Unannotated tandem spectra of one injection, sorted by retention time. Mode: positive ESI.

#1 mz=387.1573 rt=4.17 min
strong (above 50% of base peak) at m/z 305.0915 / 167.0752 / 337.1228 / 277.0951.
medium (10-50%) at m/z 276.0852 / 293.0899 / 249.0971 / 195.0726 / 306.0953 / 319.1099 / 307.1076 / 247.0828 / 304.0804 / 338.1241 / 149.0649 / 278.1043 / 322.0934 / 149.1017 / 153.0954 / 231.0849 / 177.0596 / 320.1144 / 79.0599 / 165.0963 / 289.0945 / 287.0798 / 131.0538 / 219.0867.

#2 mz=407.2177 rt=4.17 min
strong (above 50% of base peak) at m/z 407.2176 / 251.1343.
medium (10-50%) at m/z 405.2375 / 293.1474 / 405.2001 / 389.2054 / 265.1492 / 233.1242 / 252.1384 / 227.1328.
weak (below 10%) at m/z 105.0381 / 257.0533 / 149.0653 / 147.0837 / 131.0884 / 149.1050 / 163.0783 / 175.1171 / 105.0756 / 294.1525 / 151.0444 / 309.1920 / 145.1044 / 363.2320 / 125.0999 / 275.1325 / 215.0319 / 119.0896.

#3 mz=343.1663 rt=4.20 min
strong (above 50% of base peak) at m/z 163.0811 / 105.0366.
medium (10-50%) at m/z 181.0564 / 155.1127 / 164.0850.
weak (below 10%) at m/z 247.0948 / 123.0837 / 153.0953 / 165.0939 / 107.0907 / 93.0719 / 95.0519 / 149.0669 / 141.0961 / 137.1014 / 165.1337 / 149.0983 / 221.1120 / 121.0676 / 140.0508 / 209.1248 / 111.0837 / 147.1206 / 125.0983 / 127.1145 / 183.1091 / 95.0876 / 133.1051.

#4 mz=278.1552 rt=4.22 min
strong (above 50% of base peak) at m/z 247.0929 / 221.1131.
medium (10-50%) at m/z 203.1016 / 155.1123 / 265.1042 / 229.0830 / 95.0880 / 185.0910 / 219.0979 / 137.1008 / 211.0692 / 133.0208 / 201.0895 / 193.0819.
weak (below 10%) at m/z 248.0955 / 119.0890 / 222.1160 / 109.1039 / 173.0529 / 175.0662 / 115.0082 / 205.0457 / 91.0569 / 105.0408 / 151.0325 / 223.1209 / 177.0971 / 215.0293.

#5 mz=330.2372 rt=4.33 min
strong (above 50% of base peak) at m/z 149.0642 / 209.1240.
medium (10-50%) at m/z 105.0361 / 125.0626 / 191.1129 / 181.1279.
weak (below 10%) at m/z 127.1157 / 163.1177 / 295.2008 / 155.1122 / 135.1205 / 210.1279 / 150.0678 / 121.1053 / 149.1007 / 173.1000 / 95.0896 / 277.1901 / 183.1450 / 145.1055 / 97.0672 / 126.0671 / 165.1329 / 179.1122 / 131.0893 / 121.0690 / 133.1056 / 93.0744.

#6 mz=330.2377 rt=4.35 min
strong (above 50% of base peak) at m/z 149.0640.
medium (10-50%) at m/z 209.1239 / 105.0363 / 125.0622.
weak (below 10%) at m/z 163.1163 / 191.1132 / 127.1153 / 150.0677 / 181.1273 / 210.1285 / 277.1895 / 135.1212 / 295.1978 / 95.0886 / 183.1420 / 97.0679 / 121.1047 / 149.1008 / 107.0886 / 123.0838 / 173.1034 / 179.1100 / 121.0687 / 119.0885 / 155.1110 / 151.0804 / 133.1046 / 145.1054.

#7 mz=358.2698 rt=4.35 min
strong (above 50% of base peak) at m/z 163.0798 / 105.0361.
medium (10-50%) at m/z 209.1237 / 125.1013 / 145.1055.
weak (below 10%) at m/z 165.0943 / 153.0963 / 151.1152 / 133.1030 / 125.0636 / 254.2202 / 149.1010 / 109.0693 / 191.1134 / 123.0849 / 131.0915 / 95.0877 / 161.0997 / 179.1105 / 295.2011 / 109.1043 / 181.1248 / 127.0778 / 175.1197 / 121.1067 / 83.0526 / 215.0308 / 139.0803.

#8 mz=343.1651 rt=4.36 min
strong (above 50% of base peak) at m/z 105.0363 / 163.0807.
medium (10-50%) at m/z 125.0994.
weak (below 10%) at m/z 275.2076 / 127.1161 / 123.0842 / 106.0400 / 155.1115 / 133.1053 / 149.1025 / 164.0845 / 95.0885 / 131.0906 / 135.0860 / 165.1307 / 105.0714 / 147.0858 / 151.0803 / 121.1050 / 147.1213 / 109.1031 / 109.0687 / 97.0677 / 193.1660 / 139.0826 / 119.0876 / 153.0941 / 291.2061.

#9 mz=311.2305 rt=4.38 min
strong (above 50% of base peak) at m/z 149.0633.
medium (10-50%) at m/z 105.0364 / 123.0834 / 127.1150 / 125.0990.
weak (below 10%) at m/z 105.0734 / 125.0642 / 147.1221 / 149.0999 / 93.0731 / 135.0843 / 309.1750 / 119.0889 / 121.0701 / 209.1228 / 137.1001 / 163.1147 / 165.1318 / 95.0899 / 121.1026 / 131.0878 / 107.0860 / 133.1032 / 135.1196 / 171.1205 / 109.1047 / 91.0559 / 99.0819.

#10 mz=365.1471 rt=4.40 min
strong (above 50% of base peak) at m/z 259.1400 / 365.1490.
medium (10-50%) at m/z 363.2264 / 260.1430 / 363.1862 / 349.2089.
weak (below 10%) at m/z 277.1529 / 131.0517 / 131.0899 / 303.1673 / 145.1053 / 135.0491 / 153.0958 / 251.1335 / 133.1034 / 165.0979 / 117.0721 / 125.0996 / 241.1271 / 137.0983 / 175.1148 / 95.0516 / 99.0468 / 121.1075 / 129.0732 / 123.0822 / 187.1189 / 163.0797.

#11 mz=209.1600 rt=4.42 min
strong (above 50% of base peak) at m/z 105.0364.
medium (10-50%) at m/z 149.0634 / 95.0514.
weak (below 10%) at m/z 77.0398 / 105.0706 / 91.0558 / 150.0670 / 106.0402 / 149.1004 / 107.0859 / 109.1051 / 133.1045 / 135.1207 / 109.0675 / 93.0718.

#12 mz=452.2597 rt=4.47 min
strong (above 50% of base peak) at m/z 295.2130.
medium (10-50%) at m/z 449.2656 / 251.1873 / 277.2040 / 159.1215 / 327.1874 / 296.2168 / 450.2721 / 253.2013 / 449.2292 / 435.2332 / 157.1042 / 211.1533.
weak (below 10%) at m/z 416.2388 / 252.1947 / 149.1010 / 107.0892 / 197.1382 / 122.0287 / 173.1354 / 143.0896 / 278.2068 / 237.1704 / 213.1696 / 145.1046 / 119.0881 / 183.1204 / 215.1843.

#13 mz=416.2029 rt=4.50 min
strong (above 50% of base peak) at m/z 149.0639.
medium (10-50%) at m/z 414.3480 / 105.0349.
weak (below 10%) at m/z 150.0676 / 145.0540 / 233.1098 / 99.0460 / 149.0993 / 193.0901 / 125.0964 / 89.0628 / 119.0889 / 135.0839 / 161.1378 / 215.0306 / 107.0895 / 167.0759 / 133.1029 / 165.0934 / 105.0713 / 137.0612 / 296.1030 / 151.0777 / 165.1312 / 123.0835 / 171.1178 / 207.1444 / 209.1254.

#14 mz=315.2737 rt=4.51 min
strong (above 50% of base peak) at m/z 212.2073.
medium (10-50%) at m/z 155.1477 / 213.2105.
weak (below 10%) at m/z 149.0639 / 85.1034 / 95.0879 / 156.1512 / 137.1366 / 71.0874.

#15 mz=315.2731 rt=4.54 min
strong (above 50% of base peak) at m/z 212.2070.
medium (10-50%) at m/z 155.1474 / 213.2100.
weak (below 10%) at m/z 149.0638 / 105.0362 / 85.1035 / 95.0876 / 137.1359 / 156.1509 / 81.0721.

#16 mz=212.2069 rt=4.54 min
strong (above 50% of base peak) at m/z 105.0362 / 149.0638.
medium (10-50%) at m/z 212.2071 / 155.1472 / 95.0522 / 106.0393.
weak (below 10%) at m/z 150.0674 / 77.0417 / 81.0720 / 137.1362 / 95.0881 / 71.0881 / 85.0656 / 133.1034 / 148.1173.

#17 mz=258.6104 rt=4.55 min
strong (above 50% of base peak) at m/z 105.0361 / 215.0285.
medium (10-50%) at m/z 197.0177 / 163.0799 / 179.0065 / 160.9957.
weak (below 10%) at m/z 106.0401 / 95.0518 / 216.0322 / 164.0824 / 211.0348 / 198.0221 / 233.0404 / 77.0414 / 229.0446 / 151.0318 / 180.0110 / 191.0660 / 209.0759 / 133.0203 / 131.0050 / 193.0225 / 149.0166 / 112.9927 / 183.0404 / 238.0469 / 117.0050 / 115.0088.

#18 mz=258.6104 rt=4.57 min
strong (above 50% of base peak) at m/z 212.2065 / 105.0361 / 215.0281.
medium (10-50%) at m/z 197.0171 / 163.0797 / 179.0069 / 155.1471 / 213.2101 / 160.9953.
weak (below 10%) at m/z 106.0397 / 216.0327 / 164.0826 / 95.0518 / 198.0210 / 95.0875 / 233.0380 / 156.1509 / 211.0329 / 229.0456 / 77.0408 / 209.0757 / 151.0315 / 193.0238 / 85.1042 / 191.0670 / 180.0101 / 214.2138 / 133.0221.

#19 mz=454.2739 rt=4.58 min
strong (above 50% of base peak) at m/z 279.2184 / 253.2015 / 451.2779.
medium (10-50%) at m/z 297.2291 / 452.2837 / 186.0623 / 159.1206 / 254.2061 / 209.0839 / 211.1559 / 335.1918 / 147.1200 / 280.2222 / 145.1046 / 197.1379 / 171.1212 / 223.1546 / 169.1063 / 157.1054 / 133.1038 / 418.2521 / 143.0903 / 105.0369.
weak (below 10%) at m/z 121.1048 / 213.1699 / 215.1843 / 183.1204 / 185.1378.

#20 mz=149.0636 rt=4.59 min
strong (above 50% of base peak) at m/z 105.0377.
medium (10-50%) at m/z 95.0512 / 77.0408 / 149.0629.
weak (below 10%) at m/z 106.0432 / 105.0053 / 96.0534 / 91.0578.

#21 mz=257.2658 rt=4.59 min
strong (above 50% of base peak) at m/z 212.2071 / 105.0361 / 215.0290.
medium (10-50%) at m/z 197.0178 / 163.0795 / 179.0065 / 155.1479.
weak (below 10%) at m/z 160.9961 / 213.2103 / 216.0321 / 106.0389 / 164.0833 / 233.0405 / 257.2663 / 198.0215 / 95.0880 / 133.0201 / 95.0526 / 191.0653 / 137.1368 / 180.0094 / 81.0723 / 77.0404 / 151.0321 / 71.0868 / 149.0157 / 156.1518 / 112.9947.

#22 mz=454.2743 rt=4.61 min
strong (above 50% of base peak) at m/z 451.2785.
medium (10-50%) at m/z 452.2814 / 335.1933 / 215.0306 / 253.2003 / 309.1773 / 105.0367 / 336.1996.
weak (below 10%) at m/z 297.2330 / 313.1020 / 149.0627 / 95.0862 / 163.0793 / 145.1071 / 433.2733 / 258.1083 / 209.0793 / 159.1213 / 245.0755 / 249.0741 / 197.0161 / 131.0865 / 153.0942 / 295.0898 / 123.0817 / 149.0998 / 291.1649 / 209.1209.

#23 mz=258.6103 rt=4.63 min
strong (above 50% of base peak) at m/z 215.0285 / 105.0362 / 197.0177.
medium (10-50%) at m/z 179.0066 / 163.0799 / 212.2064 / 160.9956.
weak (below 10%) at m/z 216.0327 / 233.0400 / 198.0210 / 106.0396 / 164.0840 / 191.0634 / 180.0097 / 149.0161 / 112.9937 / 213.2094 / 95.0522 / 155.1470 / 131.0048 / 209.0753 / 217.0312 / 219.0223 / 115.0097 / 189.0478 / 207.0613 / 238.0450 / 151.0313.

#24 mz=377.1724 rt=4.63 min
strong (above 50% of base peak) at m/z 258.1091 / 215.0286 / 295.0937.
medium (10-50%) at m/z 197.0178 / 313.1039 / 179.0065 / 105.0361 / 197.0890 / 206.0945 / 191.0646 / 209.0744 / 160.9958 / 277.0827.
weak (below 10%) at m/z 145.0742 / 296.0969 / 255.0606 / 259.1116 / 216.0318 / 154.0798 / 233.0397 / 173.0527 / 314.1075 / 207.0586 / 237.0491 / 319.0581 / 157.0564 / 163.0795 / 198.0200.

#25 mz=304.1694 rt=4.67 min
strong (above 50% of base peak) at m/z 215.0281 / 287.1231 / 197.0168 / 269.1117.
medium (10-50%) at m/z 179.0055 / 105.0365 / 231.0945 / 247.0913 / 209.0744 / 251.1007 / 271.1281 / 288.1257 / 295.0920 / 191.0627 / 165.1307 / 243.0954 / 229.0807 / 217.0809.
weak (below 10%) at m/z 160.9956 / 213.0868 / 253.1173 / 189.0498 / 257.1134 / 133.0216 / 131.0035 / 233.0374 / 112.9946 / 198.0198.

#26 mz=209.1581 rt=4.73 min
strong (above 50% of base peak) at m/z 105.0359.
medium (10-50%) at m/z 149.0625 / 95.0509.
weak (below 10%) at m/z 105.0712 / 133.1034 / 77.0394 / 123.0812 / 151.1142 / 93.0718 / 91.0546 / 107.0871 / 106.0466 / 147.1230 / 119.0865 / 175.0348 / 67.0540 / 135.1193.

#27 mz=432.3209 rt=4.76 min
strong (above 50% of base peak) at m/z 149.0629.
medium (10-50%) at m/z 235.1378 / 175.1156 / 105.0357 / 150.0663.
weak (below 10%) at m/z 113.0618 / 339.2758 / 133.1037 / 89.0618 / 321.2657 / 247.1228 / 243.0895 / 414.3099 / 347.1154 / 236.1410 / 147.1194 / 105.0715 / 193.0923 / 107.0873 / 227.1333 / 161.1373 / 131.0892 / 115.0415 / 215.1880 / 159.0669 / 135.1200 / 95.0873 / 149.1371.

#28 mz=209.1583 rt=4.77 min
strong (above 50% of base peak) at m/z 105.0355.
medium (10-50%) at m/z 149.0624 / 95.0509.
weak (below 10%) at m/z 193.0802 / 169.0804 / 105.0713 / 77.0409 / 150.0649 / 107.0864 / 106.0368 / 81.0706 / 93.0707 / 140.0506.

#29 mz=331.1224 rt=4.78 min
strong (above 50% of base peak) at m/z 149.0624.
medium (10-50%) at m/z 105.0355 / 331.1221 / 150.0660.
weak (below 10%) at m/z 123.0824 / 95.0869 / 95.0511 / 97.0672 / 135.1198 / 141.0928 / 133.1021 / 215.0233 / 121.1022 / 83.0860 / 217.0775 / 107.0884 / 93.0713 / 147.1208 / 109.0668 / 139.0778 / 91.0561.

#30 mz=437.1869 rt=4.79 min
strong (above 50% of base peak) at m/z 435.1716.
medium (10-50%) at m/z 235.1382 / 377.1653 / 435.2783 / 175.1154 / 435.2442.
weak (below 10%) at m/z 317.1437 / 437.1823 / 125.0981 / 245.1426 / 246.1477 / 227.1331 / 378.1702 / 189.1165 / 228.1366 / 133.1020 / 236.1412 / 142.0793 / 126.1035 / 434.2751 / 105.0721 / 131.0883 / 176.1190 / 107.0882 / 190.1204 / 121.0657 / 318.1461 / 417.2685.

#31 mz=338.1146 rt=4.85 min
strong (above 50% of base peak) at m/z 338.1169.
medium (10-50%) at m/z 105.0342 / 336.2298 / 159.1182 / 109.0674 / 215.0279 / 153.0948 / 149.0989 / 123.0826 / 95.0525 / 121.1041 / 335.1957 / 161.1396 / 161.0993 / 167.0758 / 245.0795 / 135.1193 / 233.0975 / 81.0699.

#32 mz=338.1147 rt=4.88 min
strong (above 50% of base peak) at m/z 338.1153 / 263.0840 / 245.0752.
medium (10-50%) at m/z 149.0609 / 319.1146 / 133.1021 / 197.1565 / 107.0878 / 301.1063 / 336.2587 / 123.0816 / 227.0607 / 336.1940 / 197.0132 / 191.1093 / 318.2440 / 207.0555 / 236.1152 / 99.0460 / 165.0961 / 185.0840 / 95.0865 / 290.2249.

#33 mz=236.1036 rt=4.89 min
strong (above 50% of base peak) at m/z 105.0355.
medium (10-50%) at m/z 163.0786 / 227.0632 / 189.0456 / 171.0355.
weak (below 10%) at m/z 201.0477 / 153.0268 / 209.0515 / 95.0508 / 207.0603 / 181.0549 / 91.0560 / 228.0662 / 119.0882 / 77.0385 / 107.0859 / 167.0220 / 215.0256 / 125.0993 / 183.0395 / 164.0812 / 199.0682.

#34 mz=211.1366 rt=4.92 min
strong (above 50% of base peak) at m/z 105.0354.
medium (10-50%) at m/z 149.0619 / 95.0504.
weak (below 10%) at m/z 150.0649 / 106.0377 / 77.0407 / 79.0548 / 81.0350 / 133.1021 / 91.0552 / 107.0501 / 105.0708 / 93.0698 / 149.0967 / 83.0501 / 107.0882 / 115.0606 / 123.0824 / 135.1216.

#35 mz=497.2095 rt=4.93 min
strong (above 50% of base peak) at m/z 261.1144.
medium (10-50%) at m/z 497.2087 / 437.1859 / 377.1641 / 262.1181 / 235.1376 / 175.1139.
weak (below 10%) at m/z 317.1407 / 438.1912 / 378.1675 / 259.0966 / 495.3043 / 133.1027 / 193.1247 / 147.1204 / 131.0865 / 157.1043 / 125.0956 / 95.0857 / 179.1099 / 117.0929 / 163.0793 / 285.0690 / 105.0731 / 209.1211 / 109.0645 / 117.0718 / 215.0231.

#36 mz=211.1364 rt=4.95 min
strong (above 50% of base peak) at m/z 105.0353 / 149.0623.
medium (10-50%) at m/z 95.0511.
weak (below 10%) at m/z 77.0405 / 106.0382 / 150.0659 / 79.0561 / 81.0716 / 93.0727 / 91.0552 / 97.0659 / 189.0432.

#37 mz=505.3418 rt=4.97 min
strong (above 50% of base peak) at m/z 505.3420.
medium (10-50%) at m/z 227.1309 / 503.3059.
weak (below 10%) at m/z 245.1429 / 181.1255 / 267.1620 / 471.2639 / 261.1122 / 453.2581 / 283.1592 / 163.1121 / 191.1086 / 265.1470 / 189.1145 / 171.1056 / 233.0815 / 125.0983 / 285.1032 / 209.1189 / 163.0760 / 247.0893 / 301.1705 / 145.1024 / 472.2668 / 228.1368 / 109.1012 / 293.1786 / 153.1300.

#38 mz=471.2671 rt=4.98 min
strong (above 50% of base peak) at m/z 261.1140.
medium (10-50%) at m/z 233.0825 / 181.1258 / 227.1326 / 191.1092 / 262.1208 / 471.2639 / 125.0982 / 163.1137.
weak (below 10%) at m/z 153.1313 / 189.1175 / 97.1028 / 469.2869 / 111.0442 / 145.1040 / 121.1039 / 209.1207 / 259.0968 / 135.0822 / 147.1180 / 107.0867 / 147.0830 / 131.0874 / 193.1207 / 285.1032 / 228.1362 / 149.0992 / 83.0495.

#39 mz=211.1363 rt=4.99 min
strong (above 50% of base peak) at m/z 105.0354.
medium (10-50%) at m/z 149.0622 / 95.0497.
weak (below 10%) at m/z 106.0380 / 105.0722 / 91.0559 / 77.0392 / 150.0657 / 79.0558 / 81.0356 / 107.0869 / 83.0498 / 129.0717 / 95.0873 / 82.9902 / 135.1168 / 93.0705 / 81.0707 / 131.0892 / 97.0669 / 149.0987 / 119.0862 / 96.0555 / 147.0847 / 203.0580 / 157.1031 / 117.0709 / 133.1064.

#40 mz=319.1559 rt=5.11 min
strong (above 50% of base peak) at m/z 319.1569.
medium (10-50%) at m/z 197.1186 / 150.0625.
weak (below 10%) at m/z 151.0670 / 149.0624 / 109.0660 / 105.0341 / 179.0065 / 197.0137 / 215.0242 / 147.0846 / 106.0420 / 125.0975 / 95.0845.

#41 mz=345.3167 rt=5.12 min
strong (above 50% of base peak) at m/z 240.2360 / 105.0340 / 163.0772.
medium (10-50%) at m/z 165.0564 / 149.0621 / 121.0296 / 241.2383 / 106.0383 / 164.0802.
weak (below 10%) at m/z 109.1026 / 345.3141 / 95.0858 / 263.2075 / 183.1783 / 95.0531 / 133.1047 / 215.0257 / 107.0854 / 91.0541 / 119.0847 / 141.0946 / 125.0960 / 145.1012 / 153.0938 / 111.0821 / 150.0625 / 135.0828 / 81.0719.

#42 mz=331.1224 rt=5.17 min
strong (above 50% of base peak) at m/z 149.0615.
medium (10-50%) at m/z 121.0298 / 165.0562 / 105.0346 / 240.2356.
weak (below 10%) at m/z 150.0649 / 241.2394 / 107.0864 / 166.0613 / 122.0320 / 121.0083 / 95.0868 / 130.0886 / 93.0722 / 105.0730 / 135.0827 / 95.0506 / 209.1359 / 106.0387 / 183.1761 / 111.0434 / 81.0690 / 91.0558 / 147.1179.

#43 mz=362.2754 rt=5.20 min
strong (above 50% of base peak) at m/z 240.2356.
medium (10-50%) at m/z 307.2761 / 262.2168 / 163.0776.
weak (below 10%) at m/z 241.2382 / 126.0546 / 183.1776 / 355.2680 / 105.0357 / 314.2023 / 95.0877 / 308.2798 / 353.2516 / 160.0289 / 109.1010 / 263.2220 / 296.1957 / 332.2159 / 81.0691 / 316.2142 / 337.2538 / 251.1317 / 151.0837 / 151.1125 / 133.1030 / 360.2651 / 200.1338 / 93.0705.

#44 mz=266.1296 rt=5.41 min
strong (above 50% of base peak) at m/z 219.0559 / 237.0650.
medium (10-50%) at m/z 201.0438 / 114.0083 / 208.9988 / 144.9812 / 167.0599 / 190.9865 / 146.9964 / 126.9703 / 131.0391 / 128.9866 / 149.0499 / 140.0059 / 165.0083 / 247.0508 / 89.0246 / 126.0093 / 162.9911 / 207.0563 / 225.0672 / 221.0693 / 161.0484 / 172.9777.
weak (below 10%) at m/z 203.0606 / 110.9746 / 179.0611 / 147.0325.

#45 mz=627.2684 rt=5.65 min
strong (above 50% of base peak) at m/z 627.2689 / 227.1279 / 439.1648 / 624.0334.
medium (10-50%) at m/z 457.1712 / 263.0797 / 453.1783 / 213.1132 / 471.1898 / 440.1704 / 625.3296 / 624.3084 / 625.0350 / 245.0679 / 149.0612 / 625.2560.
weak (below 10%) at m/z 249.0665 / 389.1886 / 454.1801 / 542.0066 / 287.0780 / 401.1482 / 189.1121 / 457.1183 / 301.0937 / 319.1849 / 337.1082 / 565.2269.

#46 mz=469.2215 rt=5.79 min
strong (above 50% of base peak) at m/z 259.1318 / 303.1581.
medium (10-50%) at m/z 149.0592 / 277.1424 / 260.1357 / 261.1072 / 184.0717.
weak (below 10%) at m/z 105.0332 / 119.0837 / 241.1198 / 304.1606 / 259.0920 / 117.0696 / 233.0773 / 467.2807 / 141.0911 / 150.0608 / 121.1020 / 131.0854 / 135.1141 / 163.0747 / 305.1643 / 467.1701 / 109.1022 / 91.0549 / 133.0992 / 123.1142 / 165.1259.

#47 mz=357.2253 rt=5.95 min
strong (above 50% of base peak) at m/z 105.0325 / 121.0269 / 163.0742 / 179.0690.
medium (10-50%) at m/z 149.0600 / 133.0614 / 95.0845.
weak (below 10%) at m/z 85.0277 / 105.0685 / 125.0960 / 201.1456 / 121.1007 / 111.0793 / 137.0931 / 133.0999 / 122.0368 / 217.1417 / 180.0729.

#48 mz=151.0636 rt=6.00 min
strong (above 50% of base peak) at m/z 105.0339.
medium (10-50%) at m/z 95.0481 / 77.0380 / 149.0584 / 106.0370.
weak (below 10%) at m/z 96.0515 / 78.0409.

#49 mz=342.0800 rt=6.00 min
strong (above 50% of base peak) at m/z 105.0326 / 149.0587.
medium (10-50%) at m/z 150.9830 / 283.0242 / 238.9977 / 212.9824 / 163.0740 / 195.0095 / 106.0348.
weak (below 10%) at m/z 168.9929 / 150.0623 / 230.9937 / 265.0099 / 240.2314 / 176.9975 / 95.0479 / 220.9895 / 77.0392 / 257.0092 / 109.1000 / 194.9748 / 163.1097 / 284.0269 / 135.1155 / 240.0014 / 95.0848 / 145.0982 / 169.9977.

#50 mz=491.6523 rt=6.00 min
strong (above 50% of base peak) at m/z 334.0941 / 149.0586.
medium (10-50%) at m/z 105.0324 / 475.1029 / 335.0971 / 371.0777 / 215.0213.
weak (below 10%) at m/z 285.0625 / 389.0876 / 476.1068 / 197.0107 / 150.0619 / 267.0515 / 179.0001 / 106.0358 / 345.0623 / 372.0812 / 273.0753 / 336.0915 / 477.1086 / 390.0915 / 160.9902 / 249.0414 / 286.0657.

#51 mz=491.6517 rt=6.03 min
strong (above 50% of base peak) at m/z 334.0941 / 149.0583.
medium (10-50%) at m/z 105.0324 / 475.1031 / 335.0964 / 371.0771.
weak (below 10%) at m/z 215.0211 / 389.0878 / 285.0620 / 476.1065 / 197.0107 / 267.0520 / 150.0618 / 179.0000 / 345.0615 / 106.0353 / 273.0749 / 372.0815 / 336.0921 / 390.0912 / 160.9898 / 477.1065 / 249.0414 / 286.0657.

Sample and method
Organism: Homo sapiens
Instrument: maXis
Preparation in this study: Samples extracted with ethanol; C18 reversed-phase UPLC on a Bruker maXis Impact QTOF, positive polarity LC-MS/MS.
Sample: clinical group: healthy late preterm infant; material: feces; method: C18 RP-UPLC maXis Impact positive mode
